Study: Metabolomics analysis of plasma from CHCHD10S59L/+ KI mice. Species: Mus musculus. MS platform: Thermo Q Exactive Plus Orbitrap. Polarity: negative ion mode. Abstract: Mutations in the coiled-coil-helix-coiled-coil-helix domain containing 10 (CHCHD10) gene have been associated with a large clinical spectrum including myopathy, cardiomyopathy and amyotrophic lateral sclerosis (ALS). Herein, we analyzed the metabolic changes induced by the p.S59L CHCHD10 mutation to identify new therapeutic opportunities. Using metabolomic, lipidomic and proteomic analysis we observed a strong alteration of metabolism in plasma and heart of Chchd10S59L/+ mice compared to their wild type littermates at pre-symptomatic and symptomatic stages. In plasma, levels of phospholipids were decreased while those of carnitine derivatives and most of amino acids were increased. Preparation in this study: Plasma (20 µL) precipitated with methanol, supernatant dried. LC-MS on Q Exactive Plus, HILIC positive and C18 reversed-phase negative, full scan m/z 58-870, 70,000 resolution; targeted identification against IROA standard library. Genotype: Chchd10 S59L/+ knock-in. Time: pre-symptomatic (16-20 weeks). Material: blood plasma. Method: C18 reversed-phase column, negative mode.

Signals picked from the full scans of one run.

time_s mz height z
717 283.153 4.6e5 1
717 602.311 1.9e5 -
717 201.149 4.5e5 -
717 301.239 3.7e5 1
717 339.201 2.0e5 -
718 348.232 1.9e5 -
718 118.926 2.7e5 -
718 353.234 3.9e5 -
718 277.181 1.8e5 -
719 270.208 4.1e5 1
719 253.145 2.8e5 -
720 327.218 6.6e5 1
720 250.112 2.8e5 -
720 483.363 1.9e5 -
720 447.199 8.2e5 1
720 515.186 3.1e5 1
720 375.141 2.3e5 -
720 470.349 1.8e5 -
720 441.181 1.7e5 1
720 307.153 7.6e5 1
720 391.138 3.5e5 1
720 279.160 3.0e5 1
721 445.183 7.8e5 1
721 355.211 6.7e5 1
721 209.118 3.6e5 1
721 513.170 2.9e5 1
721 439.166 2.0e5 -
721 423.199 2.6e5 1
721 359.209 2.0e5 -
722 359.245 2.6e5 1
722 441.316 2.4e5 -
722 132.922 7.4e5 -
722 118.926 3.2e5 -
722 227.165 3.0e5 1
722 119.034 2.9e5 -
723 437.292 3.9e5 1
723 285.208 3.0e5 -
723 391.287 2.1e5 1
723 114.989 2.0e5 -
723 305.174 3.3e5 -
723 304.192 2.8e5 -
724 373.203 3.4e5 1
724 381.227 2.3e5 -
724 211.134 1.8e5 -
725 293.174 1.1e6 1
725 347.185 3.4e5 1
725 361.161 3.2e5 1
725 429.149 1.8e5 -
725 279.197 1.0e6 1
726 384.276 2.4e5 -
726 295.192 2.2e5 1
726 359.187 2.1e5 -
726 367.192 1.7e5 -
726 628.327 7.9e5 1
726 100.925 2.6e5 -
726 341.234 2.4e5 -
727 340.250 8.4e5 1
727 255.070 1.8e5 -
727 344.980 1.8e5 -
727 381.240 7.4e5 1
727 672.314 2.0e5 1
728 345.132 3.1e5 1
728 117.918 8.2e5 -
728 405.229 4.3e5 1
729 611.243 2.7e5 1
729 375.255 2.8e5 1
729 333.208 2.1e5 -
729 514.285 1.9e5 1
729 543.256 5.3e5 1
729 229.145 2.7e5 -
729 118.926 2.7e5 -
730 391.286 3.7e5 1
730 221.155 3.0e5 -
730 118.926 2.5e5 -
731 429.196 1.8e5 -
731 383.242 5.1e5 1
731 298.239 2.1e5 -
731 267.197 7.9e5 1
731 325.239 2.1e5 1
731 451.230 1.8e5 -
732 201.113 2.0e5 -
732 357.229 9.1e5 1
732 582.343 4.9e5 1
732 379.211 2.7e5 1
732 118.926 2.9e5 -
732 255.197 7.4e5 -
732 377.195 3.1e5 1
732 243.197 2.4e5 -
733 415.271 5.1e5 -
733 301.239 4.4e5 -
733 648.314 2.5e5 -
733 581.330 4.6e5 -
733 257.212 1.1e6 1
733 325.200 2.3e5 1
734 447.162 3.5e5 1
735 457.333 5.4e5 1
735 417.229 2.9e5 -
735 606.343 2.2e5 -
736 241.181 9.7e5 1
736 146.960 5.7e5 -
